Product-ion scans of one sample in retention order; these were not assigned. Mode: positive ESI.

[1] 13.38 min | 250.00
244.092; 16
208.133; 15
200.066; 11
182.056; 8
159.117; 7
136.047; 8
135.044; 100
121.101; 7
115.054; 9
113.034; 18
107.087; 7
105.071; 7
105.046; 10
100.079; 9
95.090; 8
95.053; 15
91.059; 16
81.077; 8
79.059; 11
77.041; 18
74.096; 30
72.044; 10
69.992; 13
67.054; 8
65.039; 9
59.061; 14
53.039; 13
51.023; 9

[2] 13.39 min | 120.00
118.086; 43
107.074; 17
105.071; 47
105.046; 29
103.056; 15
100.079; 23
98.987; 23
95.090; 20
95.053; 35
93.074; 28
91.059; 100
81.077; 43
79.059; 63
69.070; 19
67.054; 70
65.039; 46
62.929; 17
60.045; 67
59.073; 60
59.049; 18
58.065; 74
58.029; 13
55.054; 57
55.018; 15
53.039; 30
53.002; 15
51.023; 28
50.015; 24

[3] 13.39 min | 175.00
163.111; 57
145.101; 37
139.075; 22
135.117; 100
131.085; 14
121.101; 58
121.065; 15
119.085; 31
115.054; 21
109.101; 15
107.087; 89
105.071; 31
105.046; 16
95.090; 53
95.053; 23
93.074; 56
91.059; 55
83.093; 20
81.077; 40
79.059; 35
77.041; 25
72.044; 16
69.070; 24
67.054; 20
65.039; 36
55.054; 27
53.039; 20
51.023; 22

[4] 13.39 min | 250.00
244.092; 20
208.133; 14
200.066; 13
182.056; 10
136.047; 8
135.044; 100
121.101; 8
115.054; 10
113.034; 20
109.101; 8
107.087; 8
105.071; 8
105.046; 12
100.079; 10
95.090; 10
95.053; 17
91.059; 20
81.077; 9
79.059; 12
77.041; 20
74.096; 30
72.044; 9
69.992; 17
67.054; 9
65.039; 10
59.061; 16
53.039; 14
51.023; 10

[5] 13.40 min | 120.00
118.086; 48
107.074; 16
105.071; 41
105.046; 27
103.056; 15
100.079; 24
98.987; 22
95.090; 18
95.053; 35
93.074; 27
91.059; 100
81.077; 40
79.059; 62
69.070; 19
67.054; 70
65.039; 48
62.929; 20
60.045; 62
59.073; 56
59.049; 19
58.065; 74
58.029; 13
55.054; 55
55.018; 14
53.039; 30
53.002; 14
51.023; 28
50.015; 23

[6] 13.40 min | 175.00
163.111; 60
145.101; 38
139.075; 21
138.993; 17
135.117; 100
133.101; 18
121.101; 56
121.065; 17
119.085; 37
115.054; 29
107.087; 95
105.071; 39
95.090; 58
95.053; 31
93.074; 62
91.059; 65
83.093; 27
81.077; 46
79.059; 44
77.041; 25
72.044; 24
69.070; 29
67.054; 26
65.039; 42
62.929; 17
55.054; 34
53.039; 20
51.023; 24

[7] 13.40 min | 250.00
244.092; 27
208.133; 14
200.066; 18
182.056; 15
135.044; 100
128.062; 10
121.101; 10
115.054; 14
113.034; 27
109.101; 10
107.087; 10
105.071; 10
105.046; 13
100.079; 10
95.090; 13
95.053; 21
93.074; 10
91.059; 25
81.077; 12
79.059; 15
77.041; 23
74.096; 28
70.029; 10
69.992; 22
67.054; 11
65.039; 12
59.061; 16
53.039; 15

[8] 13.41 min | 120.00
118.086; 48
107.074; 15
105.071; 43
105.046; 25
103.056; 15
100.079; 26
98.987; 23
95.090; 18
95.053; 37
93.074; 27
91.059; 100
81.077; 42
79.059; 67
69.070; 23
67.054; 80
65.039; 47
62.929; 23
60.045; 61
59.073; 56
59.049; 17
58.065; 74
58.029; 15
55.054; 56
55.018; 14
53.039; 29
53.002; 13
51.023; 24
50.015; 24

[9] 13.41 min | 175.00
163.112; 57
145.101; 41
138.993; 26
135.117; 100
133.101; 20
131.085; 22
121.101; 56
119.085; 43
115.054; 34
107.087; 96
105.071; 49
105.046; 22
95.090; 62
95.053; 34
93.074; 66
91.059; 76
83.093; 31
81.077; 55
79.059; 46
77.041; 27
72.044; 29
69.070; 32
67.054; 31
65.039; 52
62.929; 21
55.054; 42
53.039; 28
51.023; 26

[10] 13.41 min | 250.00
244.093; 32
208.133; 13
200.066; 23
182.056; 17
159.117; 13
135.044; 100
121.101; 13
119.085; 15
115.054; 18
113.034; 37
109.101; 14
107.087; 13
105.071; 14
105.046; 14
95.090; 16
95.053; 27
93.074; 14
91.059; 33
81.077; 16
79.059; 20
77.041; 25
74.096; 28
69.992; 31
67.054; 15
65.039; 15
59.061; 22
55.054; 14
53.039; 19

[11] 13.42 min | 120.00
118.086; 43
115.054; 14
107.074; 13
105.071; 47
105.046; 24
103.056; 17
100.079; 27
98.987; 23
95.090; 18
95.053; 41
93.074; 25
91.059; 100
81.077; 42
79.059; 64
69.070; 21
67.054; 78
65.039; 50
62.929; 15
60.045; 61
59.073; 53
59.049; 19
58.065; 69
55.054; 51
55.018; 15
53.039; 32
53.002; 15
51.023; 29
50.015; 23

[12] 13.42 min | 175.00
163.112; 53
145.101; 42
138.993; 26
135.117; 97
133.101; 26
131.085; 27
128.062; 24
121.101; 64
119.085; 53
115.054; 41
107.087; 100
105.071; 60
105.046; 22
95.090; 66
95.053; 36
93.074; 73
91.059; 85
83.093; 39
81.077; 58
79.059; 50
77.041; 32
72.044; 35
69.070; 38
67.054; 33
65.039; 56
55.054; 44
53.039; 30
51.023; 29

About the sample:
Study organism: Air samples (PM2.5)
Acquired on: Q Exactive HF-X
Extract: water (water-soluble organic compounds)
Material: PM2.5 air particulate
Data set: MCOH LC-Orbitrap HRMS ESI+ WSOC Dataset
Accession: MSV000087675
